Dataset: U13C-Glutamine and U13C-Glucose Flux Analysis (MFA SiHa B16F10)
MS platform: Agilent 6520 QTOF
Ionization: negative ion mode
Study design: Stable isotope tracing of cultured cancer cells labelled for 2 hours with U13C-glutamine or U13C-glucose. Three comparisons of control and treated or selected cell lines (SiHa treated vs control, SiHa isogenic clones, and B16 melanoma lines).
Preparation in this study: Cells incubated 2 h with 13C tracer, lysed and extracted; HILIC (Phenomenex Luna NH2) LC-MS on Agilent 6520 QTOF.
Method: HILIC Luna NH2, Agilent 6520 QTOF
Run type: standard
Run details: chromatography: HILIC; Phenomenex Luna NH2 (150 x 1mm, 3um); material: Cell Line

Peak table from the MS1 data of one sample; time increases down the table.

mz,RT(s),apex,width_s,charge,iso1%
291.102,1718,9.3e2,13,-,-
202.054,1718,8.9e2,35,-,-
415.245,1718,8.4e2,10,-,-
699.388,1718,8.0e2,31,-,-
330.993,1719,9.1e2,9,-,-
406.240,1719,8.0e2,9,-,-
369.241,1720,1.4e3,24,-,-
233.048,1720,1.3e3,10,-,-
265.002,1720,1.2e3,46,-,-
793.309,1720,8.4e2,7,-,-
176.929,1720,8.2e2,13,-,-
313.253,1721,1.1e3,38,-,-
415.252,1721,9.9e2,24,-,-
334.146,1722,1.1e3,53,-,-
514.943,1722,9.1e2,5,-,-
459.300,1722,8.3e2,10,-,-
228.203,1722,7.7e2,32,-,-
257.922,1722,7.6e2,8,-,-
313.256,1723,1.1e3,13,-,-
265.293,1723,1.1e3,26,-,-
440.873,1723,8.9e2,34,-,-
411.242,1723,7.8e2,24,-,-
662.223,1724,9.8e2,32,-,-
295.159,1724,9.1e2,6,-,-
430.974,1724,7.6e2,12,-,-
199.169,1725,1.1e3,54,-,-
437.971,1725,8.7e2,54,-,-
794.315,1725,8.7e2,18,-,-
120.037,1726,1.3e3,99,-,-
318.888,1726,1.1e3,80,-,-
446.243,1726,9.3e2,8,-,-
997.013,1727,1.3e3,100,-,-
445.236,1727,1.0e3,6,-,-
306.074,1727,9.3e2,14,-,-
1176.235,1727,7.8e2,13,-,-
448.261,1727,7.6e2,7,-,-
467.280,1727,7.2e2,10,-,-
193.056,1728,1.7e3,132,-,-
519.103,1728,1.0e3,79,-,-
660.201,1729,1.7e3,79,-,-
277.120,1729,8.9e2,30,-,-
407.159,1729,8.5e2,41,-,-
763.177,1729,7.4e2,10,1,65
407.265,1730,1.2e3,40,-,-
257.925,1730,9.3e2,10,-,-
350.107,1730,9.1e2,58,-,-
440.872,1731,1.0e3,25,-,-
612.787,1731,9.9e2,95,-,-
467.140,1731,8.1e2,11,-,-
209.933,1731,7.9e2,31,-,-
578.812,1731,7.2e2,13,-,-
518.852,1732,1.0e3,10,-,-
286.102,1732,8.3e2,24,-,-
196.903,1733,1.4e3,13,-,-
265.005,1733,1.3e3,18,-,-
661.200,1733,1.1e3,40,-,-
434.973,1733,1.0e3,10,1,47
157.123,1734,1.4e3,44,-,-
356.994,1734,1.4e3,64,-,-
326.029,1734,8.9e2,10,-,-
306.077,1735,8.8e2,31,-,-
293.176,1737,1.1e3,54,-,-
489.294,1737,1.0e3,34,-,-
291.100,1737,9.4e2,17,-,-
442.131,1737,8.1e2,12,-,-
325.028,1738,1.2e3,41,-,-
448.262,1738,9.4e2,11,-,-
152.931,1738,9.0e2,66,-,-
286.099,1738,8.5e2,7,-,-
404.230,1738,8.2e2,33,-,-
196.993,1738,8.1e2,9,-,-
514.943,1739,9.1e2,7,-,-
297.150,1739,8.5e2,28,-,-
433.291,1740,1.2e3,10,-,-
134.973,1740,1.2e3,17,-,-
1176.234,1740,8.2e2,6,-,-
152.929,1740,7.4e2,15,-,-
233.043,1741,1.5e3,10,-,-
719.214,1741,9.0e2,29,-,-
442.133,1741,8.0e2,37,-,-
330.989,1742,9.8e2,12,-,-
196.906,1742,9.5e2,22,-,-
312.985,1743,1.1e3,75,-,-
176.932,1743,8.5e2,9,-,-
416.872,1743,8.4e2,45,-,-
466.124,1743,7.7e2,12,-,-
233.046,1744,1.5e3,28,-,-
312.905,1744,9.3e2,23,-,-
157.122,1745,1.4e3,24,-,-
138.935,1745,1.1e3,44,-,-
259.921,1745,7.5e2,82,-,-
458.830,1746,1.2e3,157,1,32
444.971,1747,8.6e2,8,-,-
430.971,1747,8.3e2,26,-,-
413.824,1748,9.5e2,8,-,-
443.133,1748,7.4e2,15,-,-
399.863,1749,8.5e2,66,-,-
578.815,1749,8.3e2,70,1,53
514.947,1750,9.9e2,17,-,-
253.019,1751,1.7e3,41,-,-
